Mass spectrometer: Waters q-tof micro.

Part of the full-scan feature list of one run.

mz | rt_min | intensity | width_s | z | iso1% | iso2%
859.772 | 7.56 | 1.6e3 | 2 | - | - | -
1034.851 | 7.57 | 8.3e3 | 3 | 1 | 60 | 27
832.738 | 7.57 | 3.9e3 | 5 | 1 | 60 | -
1010.838 | 7.57 | 2.9e3 | 2 | - | - | -
858.753 | 7.57 | 2.3e3 | 3 | - | - | -
923.787 | 7.57 | 6.2e3 | 3 | 1 | 42 | -
698.662 | 7.57 | 1.8e3 | 3 | - | - | -
1004.794 | 7.57 | 1.6e3 | 4 | - | - | -
978.788 | 7.57 | 2.5e3 | 3 | 1 | 52 | -
792.709 | 7.57 | 1.5e3 | 1 | - | - | -
937.864 | 7.58 | 4.4e3 | 1 | - | - | -
897.773 | 7.58 | 1.0e4 | 9 | - | - | -
917.710 | 7.58 | 1.6e3 | 3 | - | - | -
899.787 | 7.59 | 1.4e3 | 2 | - | - | -
273.258 | 7.61 | 9.5e3 | 3 | 1 | 21 | -
217.195 | 7.61 | 8.9e3 | 3 | 1 | 21 | -
121.102 | 7.61 | 6.3e3 | 3 | 1 | 13 | -
179.180 | 7.61 | 6.2e3 | 3 | 1 | 12 | -
123.117 | 7.61 | 6.1e3 | 3 | 1 | 12 | -
369.662 | 7.61 | 5.8e3 | 2 | - | - | -
95.086 | 7.61 | 5.7e3 | 3 | 1 | 9 | -
245.225 | 7.61 | 5.7e3 | 3 | 1 | 16 | -
313.290 | 7.61 | 5.2e3 | 2 | 1 | 22 | -
193.195 | 7.61 | 4.9e3 | 3 | - | - | -
386.378 | 7.61 | 4.9e3 | 2 | - | - | -
285.258 | 7.61 | 4.1e3 | 3 | 1 | 20 | -
111.117 | 7.61 | 3.6e3 | 3 | 1 | 11 | -
137.133 | 7.61 | 3.6e3 | 3 | - | - | -
271.244 | 7.61 | 3.4e3 | 3 | 1 | 17 | -
369.560 | 7.61 | 3.2e3 | 2 | - | - | -
299.273 | 7.61 | 2.5e3 | 3 | 1 | 22 | -
187.148 | 7.61 | 2.4e3 | 2 | - | - | -
107.086 | 7.61 | 2.4e3 | 3 | - | - | -
235.241 | 7.61 | 2.3e3 | 3 | 1 | 19 | -
737.696 | 7.61 | 2.2e3 | 3 | 1 | 62 | -
301.288 | 7.61 | 2.0e3 | 3 | 1 | 18 | -
69.070 | 7.61 | 1.4e3 | 3 | - | - | -
229.195 | 7.61 | 9.8e3 | 3 | 1 | 18 | -
205.196 | 7.61 | 9.6e3 | 3 | 1 | 13 | -
247.242 | 7.61 | 8.3e3 | 3 | - | - | -
